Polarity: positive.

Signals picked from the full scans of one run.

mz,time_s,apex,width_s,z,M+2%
201.010,700,8.7e0,5,-,-
187.994,700,4.5e0,6,-,-
146.982,700,3.0e0,8,-,-
149.959,701,6.1e0,3,-,-
240.102,701,4.1e0,4,-,-
138.985,701,7.1e0,4,-,-
111.984,702,1.3e1,4,-,-
523.286,702,1.2e1,3,-,-
101.011,702,5.1e0,10,-,-
102.012,702,3.0e0,2,-,-
143.965,703,3.3e1,7,-,-
243.884,703,7.1e0,4,-,-
115.972,704,2.0e1,10,-,-
601.241,704,3.0e0,3,-,-
110.020,704,3.4e1,33,-,-
201.004,705,1.1e1,5,-,-
144.986,705,1.1e1,6,-,-
261.220,705,1.0e1,7,-,-
182.189,705,4.1e0,5,-,-
107.073,706,5.1e0,5,-,-
111.640,706,3.0e0,5,-,-
489.269,706,1.7e1,6,-,-
116.972,706,3.0e0,4,-,-
102.508,706,3.0e0,2,-,-
337.276,707,1.8e1,6,-,-
158.005,707,1.0e1,4,-,-
114.021,707,8.1e0,2,-,-
140.997,707,2.0e1,6,-,-
155.000,707,2.0e1,6,-,-
496.339,707,1.4e1,6,-,-
113.969,708,3.5e1,3,-,-
143.966,708,2.6e1,4,-,-
109.022,708,5.1e0,4,-,-
313.908,709,8.1e0,4,-,-
151.991,709,5.1e0,3,-,-
102.507,709,5.1e0,4,-,-
113.019,709,1.9e1,8,-,-
102.037,710,3.0e0,3,-,-
241.889,710,1.8e1,7,-,-
145.956,710,1.5e1,4,-,-
101.013,710,8.1e0,5,-,-
113.090,710,3.0e0,3,-,-
113.967,711,4.1e1,12,1,-
139.986,711,3.8e1,5,-,-
335.263,712,2.0e1,3,-,-
113.015,712,1.7e1,8,-,-
184.988,712,3.5e1,14,-,-
415.217,712,7.1e0,2,-,-
528.419,713,2.3e1,4,-,-
522.286,713,9.1e0,4,-,-
110.519,713,7.1e0,10,-,-
467.367,713,1.1e1,4,-,-
100.959,713,5.1e0,3,-,-
158.965,714,3.3e1,16,-,-
141.000,715,2.1e1,4,-,-
291.256,715,2.0e1,4,-,-
279.240,715,1.7e1,3,-,-
130.965,715,1.4e1,4,-,-
201.011,715,1.2e1,5,-,-
138.974,715,1.1e1,5,-,-
102.131,715,7.4e0,7,-,-
572.444,715,1.7e1,7,-,-
241.884,715,1.5e1,4,-,-
445.311,716,4.1e1,5,-,-
455.383,716,1.0e1,3,-,-
153.963,716,8.1e0,4,-,-
393.317,716,7.1e0,4,-,-
467.353,716,1.3e1,6,-,-
101.510,716,8.8e0,11,-,-
114.021,717,7.5e0,10,-,-
323.307,717,7.1e0,5,-,-
195.998,717,6.1e0,4,-,-
366.330,717,4.4e1,10,-,-
396.335,717,4.3e1,8,-,-
410.344,717,4.1e1,4,-,-
454.377,717,3.3e1,5,-,-
358.265,717,1.1e1,4,-,-
466.277,717,3.0e0,2,-,-
441.369,718,1.4e1,5,-,-
223.992,718,1.1e1,4,-,-
102.090,718,1.0e1,4,-,-
107.080,718,4.1e0,5,-,-
125.967,719,8.8e0,5,-,-
100.956,719,5.1e0,5,-,-
484.382,719,3.8e1,8,-,-
130.969,719,1.7e1,4,-,-
182.966,719,1.5e1,4,-,-
597.319,719,6.1e0,5,-,-
112.961,719,5.1e0,3,-,-
113.515,719,3.0e0,4,-,-
157.998,720,9.0e0,3,-,-
445.321,720,3.7e1,9,-,-
102.503,720,5.1e0,3,-,-
423.332,721,2.1e1,4,-,-
468.388,721,1.7e1,4,-,-
277.178,721,1.4e1,6,-,-
100.014,721,1.2e1,18,-,-
113.970,721,3.7e1,4,-,-
145.951,721,1.0e1,4,-,-
156.996,721,6.1e0,5,-,-
